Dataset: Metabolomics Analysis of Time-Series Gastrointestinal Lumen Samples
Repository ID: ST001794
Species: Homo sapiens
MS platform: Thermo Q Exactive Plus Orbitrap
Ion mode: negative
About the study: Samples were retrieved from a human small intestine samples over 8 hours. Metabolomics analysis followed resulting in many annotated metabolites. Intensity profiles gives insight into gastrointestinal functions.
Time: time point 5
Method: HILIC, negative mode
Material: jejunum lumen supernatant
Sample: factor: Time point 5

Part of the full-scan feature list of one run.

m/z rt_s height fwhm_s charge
111.007 142 5.1e5 2 -
204.980 142 1.3e5 7 -
116.927 142 3.9e5 6 -
75.007 142 3.3e5 1 -
147.061 143 1.9e5 2 -
119.945 143 1.2e5 13 -
130.049 143 1.0e5 5 -
130.021 143 1.4e5 6 -
111.007 144 5.8e5 2 -
75.007 144 3.3e5 7 -
237.060 144 2.8e5 3 1
87.007 144 4.3e5 3 -
101.023 144 3.7e5 2 -
71.012 144 2.8e5 5 -
133.013 144 2.1e5 9 -
119.033 144 9.2e4 7 -
295.066 144 9.0e4 4 -
99.007 145 5.3e5 3 1
101.932 145 3.4e5 7 -
117.018 145 2.9e5 6 1
302.055 145 1.0e5 5 -
211.046 145 1.0e5 5 -
173.025 145 5.6e5 6 1
116.927 145 5.2e5 2 -
85.028 145 4.9e5 6 -
87.007 145 4.7e5 2 -
303.052 145 4.2e5 5 1
101.023 145 3.8e5 3 1
83.012 145 2.8e5 6 1
249.060 145 1.9e5 8 -
340.102 145 1.5e5 4 1
251.002 145 1.4e5 7 -
439.159 145 1.4e5 5 -
228.008 145 1.3e5 5 2
377.069 145 1.1e5 6 1
99.007 145 5.0e5 4 1
172.028 146 1.3e5 6 -
87.007 146 5.1e5 3 1
116.927 146 4.9e5 14 -
129.054 146 3.9e5 3 1
171.011 147 1.8e5 5 1
241.071 147 1.4e5 5 1
329.123 147 9.0e4 6 -
89.023 147 6.6e5 4 -
84.007 147 2.8e5 6 1
195.028 147 2.5e5 10 1
111.018 148 5.5e5 2 -
65.013 148 3.0e5 8 -
84.007 148 3.7e5 11 1
89.023 149 4.8e5 10 -
87.007 149 4.8e5 7 -
161.044 150 5.0e5 6 1
65.013 150 2.5e5 4 -
174.039 150 2.5e5 15 1
132.866 150 8.8e5 10 -
189.018 150 2.4e5 13 -
173.044 150 1.4e5 19 -
197.807 150 1.1e5 29 -
140.984 150 9.4e4 5 -
168.143 151 1.9e5 9 1
210.016 151 1.2e5 12 -
415.196 152 1.1e5 7 -
135.043 152 8.9e4 29 -
65.013 153 2.7e5 2 -
309.118 153 5.0e5 5 1
299.089 153 2.3e5 5 1
158.081 154 1.8e5 11 -
97.028 154 1.1e5 5 -
289.071 154 3.5e5 12 -
159.028 154 1.9e5 6 1
129.054 155 2.6e5 3 -
133.013 156 1.8e5 8 -
111.018 156 6.1e5 10 1
129.054 156 2.3e5 2 -
91.002 156 8.8e5 5 -
391.123 156 4.2e5 6 1
253.092 156 1.9e5 9 -
325.047 156 9.6e4 11 -
381.094 156 1.7e5 6 -
92.926 156 1.4e5 11 -
207.086 156 1.2e5 9 -
113.023 157 2.2e5 12 -
65.013 157 2.2e5 3 -
147.028 158 4.0e5 3 -
133.013 158 1.8e5 1 1
101.932 158 2.8e5 3 -
393.175 158 1.4e5 7 -
113.023 158 2.8e5 2 -
219.050 158 1.6e5 7 -
243.063 158 9.2e4 10 1
98.905 159 1.1e5 19 -
127.002 159 1.4e5 12 -
113.023 160 2.5e5 1 -
199.018 160 9.3e4 7 -
101.932 161 2.8e5 2 -
65.013 161 2.6e5 3 -
111.007 161 1.9e5 12 -
132.866 161 8.5e5 2 -
116.927 161 4.3e5 2 -
207.050 161 2.7e5 7 1
113.023 161 2.7e5 3 -
96.958 161 1.4e5 4 -
195.809 161 9.2e4 28 -
197.021 161 2.9e5 7 -
65.013 162 2.9e5 1 -
92.926 162 1.3e5 4 -
116.927 162 4.1e5 1 -
133.013 163 1.6e5 7 1
127.002 163 1.5e5 2 -
246.991 163 1.4e5 6 1
94.923 163 1.0e5 27 -
101.932 164 2.6e5 2 -
113.023 164 2.5e5 2 -
65.013 164 2.7e5 4 -
101.932 165 2.5e5 3 -
127.002 165 1.6e5 7 1
131.033 165 2.4e5 1 -
311.112 166 4.5e5 9 1
116.927 166 4.3e5 4 -
232.975 166 1.5e5 6 1
86.023 166 8.9e4 9 -
91.002 167 8.7e5 4 -
98.905 167 2.8e5 6 -
111.007 167 2.2e5 4 -
65.013 167 2.2e5 1 -
100.903 167 1.1e5 6 -
232.763 167 9.9e4 3 -
136.861 167 5.9e5 17 -
108.934 167 1.6e5 8 -
173.827 168 1.9e5 12 -
171.830 168 8.0e5 11 -
113.023 168 3.3e5 4 -
84.007 168 1.7e5 4 -
231.050 168 1.0e5 17 -
65.013 168 2.3e5 2 -
91.002 169 8.4e5 1 -
101.932 169 2.3e5 2 -
113.023 170 3.4e5 1 -
101.932 170 2.3e5 2 -
111.007 171 2.2e5 2 -
111.007 171 2.2e5 1 -
133.013 172 1.9e5 3 -
221.902 173 1.1e5 32 -
113.023 174 4.7e5 5 -
129.018 174 4.6e5 7 1
293.042 174 2.2e5 6 1
255.027 174 1.1e5 8 -
235.996 174 2.7e5 13 -
111.007 174 2.3e5 10 -
159.028 174 1.6e5 17 -
87.044 175 4.1e5 4 -
167.033 175 4.1e5 7 1
84.007 175 2.4e5 12 -
127.002 175 1.4e5 46 -
96.958 175 1.4e5 12 -
208.984 175 6.2e5 9 1
187.940 175 4.1e5 24 -
269.042 175 3.2e5 10 -
119.030 175 3.1e5 5 -
257.066 175 2.1e5 10 1
213.016 175 1.2e5 10 -
147.065 175 1.1e5 7 -
297.152 175 9.9e4 9 -
289.019 175 9.3e4 12 -
133.013 175 5.3e5 6 1
101.932 175 3.8e5 6 -
87.007 175 3.8e5 10 -
197.021 175 3.3e5 10 -
117.018 175 3.1e5 7 -
165.040 175 1.6e5 6 -
98.938 175 1.6e5 27 -
195.012 175 1.4e5 4 -
157.049 175 1.1e5 7 -
171.028 175 1.0e5 4 -
144.922 176 7.8e5 45 -
243.027 176 4.9e5 8 1
173.044 176 3.0e5 7 1
130.049 176 2.9e5 4 -
311.167 176 2.5e5 9 -
173.961 176 2.0e5 5 -
233.065 176 1.6e5 7 -
140.984 176 1.5e5 69 -
251.011 176 1.4e5 4 2
126.903 176 1.4e5 11 -
113.023 177 6.6e5 6 1
98.905 177 2.4e5 6 -
325.183 177 2.2e5 9 1
124.986 177 1.9e5 32 -
141.018 177 1.7e5 9 -
189.018 177 1.7e5 7 -
245.066 177 1.1e5 8 -
172.024 177 1.0e5 7 -
142.997 177 9.0e4 10 -
219.013 177 4.9e5 39 1
163.060 177 4.3e5 6 1
311.112 177 4.3e5 6 1
165.018 177 2.8e5 10 -
75.007 177 2.5e5 11 -
207.050 177 2.2e5 7 1
233.040 177 1.5e5 8 -
117.927 177 1.3e5 8 -
145.049 177 1.3e5 7 -
115.013 177 1.0e5 8 -
153.018 177 1.0e5 8 -
112.984 178 7.2e5 18 -
101.932 178 3.7e5 4 -
192.065 178 2.7e5 8 1
115.002 178 2.7e5 10 -
391.123 178 2.6e5 6 1
71.012 178 2.3e5 9 -
173.925 178 1.6e5 7 -
220.975 178 1.6e5 7 -
265.147 178 1.4e5 8 -
347.089 178 1.2e5 9 1
196.024 178 1.0e5 8 -
154.997 178 1.0e5 9 -
193.034 178 9.0e5 5 1
147.028 178 5.7e5 3 1
210.982 178 2.1e5 9 -
137.023 178 1.3e5 18 -
189.056 178 1.0e5 5 -
203.072 178 9.8e4 5 -
129.935 178 1.4e5 5 -
183.005 179 6.8e5 6 1
133.013 179 4.1e5 3 -
232.930 179 1.4e5 17 -
200.115 179 1.3e5 9 -
99.924 179 1.2e5 37 -
281.042 179 1.1e5 19 -
199.018 179 1.1e5 9 -
381.094 179 9.2e4 6 -
261.061 179 1.2e5 9 -
115.038 180 2.2e5 5 -
133.990 180 5.9e5 7 1
160.934 181 3.2e5 19 -
297.037 181 2.2e5 12 -
200.019 181 1.8e5 25 -
134.893 181 2.3e5 15 -
65.013 182 2.5e5 11 -
124.039 182 9.9e4 8 -
133.013 183 2.1e5 7 -
173.827 183 1.4e5 19 -
75.007 183 1.4e5 3 -
221.902 183 1.1e5 16 -
116.919 183 1.5e5 32 -
157.013 184 1.2e5 7 -
377.180 186 2.1e5 16 1
113.023 186 3.6e5 9 -
101.932 187 2.8e5 1 -
135.028 187 1.2e5 4 -
65.013 187 2.3e5 6 -
243.063 188 3.3e5 8 1
84.007 188 1.9e5 5 -
135.028 189 1.4e5 1 -
253.092 189 7.7e5 7 -
65.013 189 1.9e5 2 -
89.023 190 4.8e5 4 -
133.013 190 1.6e5 10 -
98.905 190 9.6e4 46 -
115.038 190 2.2e5 9 -
75.007 190 1.4e5 6 -
257.042 190 2.0e5 14 -
135.028 190 1.5e5 2 -
132.866 191 7.9e5 2 -
65.013 191 3.1e5 2 -
115.038 192 2.5e5 3 -
89.023 192 4.9e5 6 -
152.115 192 3.6e5 11 -
144.922 193 6.7e5 15 -
99.007 193 1.4e5 5 -
113.023 194 3.8e5 6 -
84.007 194 1.9e5 2 -
75.007 194 1.5e5 11 -
65.013 195 2.3e5 4 -
116.024 195 1.1e5 33 -
129.018 196 6.5e5 3 -
147.028 196 6.2e5 4 -
111.007 197 2.2e5 2 1
132.866 197 8.2e5 6 -
129.018 197 7.8e5 2 -
147.028 197 7.1e5 1 -
65.013 198 2.8e5 5 -
91.002 198 8.9e5 8 -
61.987 199 4.7e5 3 -
111.007 199 2.6e5 3 -
132.866 199 7.7e5 5 -
113.023 199 4.0e5 1 -
133.013 199 1.7e5 4 -
101.932 200 3.1e5 14 -
84.007 200 1.9e5 7 -
196.046 202 8.4e5 9 -
240.138 202 1.9e5 11 1
65.013 202 2.2e5 4 -
111.007 202 1.4e5 31 -
165.040 203 2.9e5 16 1
133.013 203 1.8e5 3 -
113.023 204 3.9e5 2 -
75.007 204 1.4e5 4 -
99.007 204 2.2e5 17 -
132.866 205 7.5e5 3 -
97.028 205 1.3e5 8 -
159.028 205 5.2e5 9 -
96.958 206 1.0e5 8 -
84.007 206 1.8e5 7 -
215.055 207 2.9e5 7 1
132.866 207 7.2e5 2 -
207.050 207 1.5e5 7 1
89.023 208 4.8e5 7 -
181.070 208 2.0e5 7 -
133.013 208 1.9e5 3 -
167.835 208 4.9e5 17 -
75.007 208 1.4e5 2 -
112.985 208 4.8e5 1 1
132.866 208 7.8e5 2 -
101.932 208 3.6e5 18 -
377.180 208 2.0e5 7 1
85.028 208 1.7e5 27 -
61.987 209 6.1e5 43 -
116.927 209 4.8e5 20 -
113.023 209 4.1e5 7 -
281.006 209 2.6e5 13 1
203.035 209 2.6e5 11 1
245.029 209 2.1e5 18 1
240.035 209 2.0e5 10 -
143.033 209 1.6e5 29 -
515.303 209 1.1e5 11 -
91.002 209 8.7e5 11 -
89.023 210 4.4e5 3 -
141.018 211 6.4e5 8 1
189.018 211 2.5e5 38 1
239.076 211 1.9e5 6 -
75.007 212 1.5e5 10 -
71.012 212 1.5e5 15 -
323.097 212 1.2e5 9 1
65.013 213 3.1e5 4 -
130.997 213 1.5e5 4 -
218.102 214 7.2e5 6 1
184.984 214 8.0e5 11 1
149.044 214 1.2e5 11 -
311.112 214 1.0e5 7 -
112.986 214 5.8e5 8 -
130.997 214 1.7e5 7 -
132.866 215 5.8e5 1 -
166.974 215 1.6e5 10 1
91.002 216 8.9e5 2 -
113.023 216 3.9e5 2 -
84.007 216 2.0e5 8 -
167.835 217 4.4e5 18 -
347.053 217 3.1e5 42 -
116.024 217 1.2e5 27 -
65.013 218 2.9e5 5 -
155.033 218 1.5e5 9 -
173.080 219 5.1e5 7 1
65.013 219 3.0e5 6 -
133.013 219 1.5e5 2 -
132.866 220 5.9e5 5 -
431.191 220 4.6e5 9 1
421.162 220 3.2e5 9 1
92.926 220 1.2e5 27 -
101.932 220 3.0e5 5 -
89.023 220 4.9e5 8 -
113.023 221 3.9e5 10 -
345.045 222 3.7e5 14 1
133.013 222 1.6e5 3 -
132.866 222 5.8e5 2 -
127.002 222 1.0e5 3 -
140.984 222 1.0e5 25 -
112.987 223 2.6e5 2 -
243.063 223 1.7e5 6 1
133.013 223 1.6e5 3 -
253.092 224 7.4e5 6 1
311.076 224 4.1e5 43 1
207.086 224 3.4e5 6 1
84.007 224 2.3e5 8 -
103.038 224 1.2e5 5 -
96.958 224 1.3e5 5 -
132.866 224 5.4e5 3 -
335.061 225 9.5e4 9 -
482.293 225 5.5e5 14 -
65.013 225 2.1e5 2 1
349.049 225 9.2e4 38 -
101.932 226 3.0e5 3 -
137.034 226 2.9e5 7 1
133.049 226 8.9e4 6 -
101.932 227 3.1e5 3 -
483.296 227 1.5e5 15 -
65.013 227 2.2e5 3 -
113.023 229 3.4e5 5 -
84.007 229 1.9e5 4 -
91.002 229 8.8e5 4 -
133.013 229 1.5e5 2 1
101.932 230 3.1e5 2 -
195.809 230 1.2e5 69 -
116.927 231 4.0e5 3 -
132.866 231 5.2e5 6 -
156.029 231 1.0e5 9 -
133.013 232 1.7e5 3 -
245.066 232 5.2e5 7 -
91.002 232 8.7e5 1 -
281.042 232 1.3e5 7 1
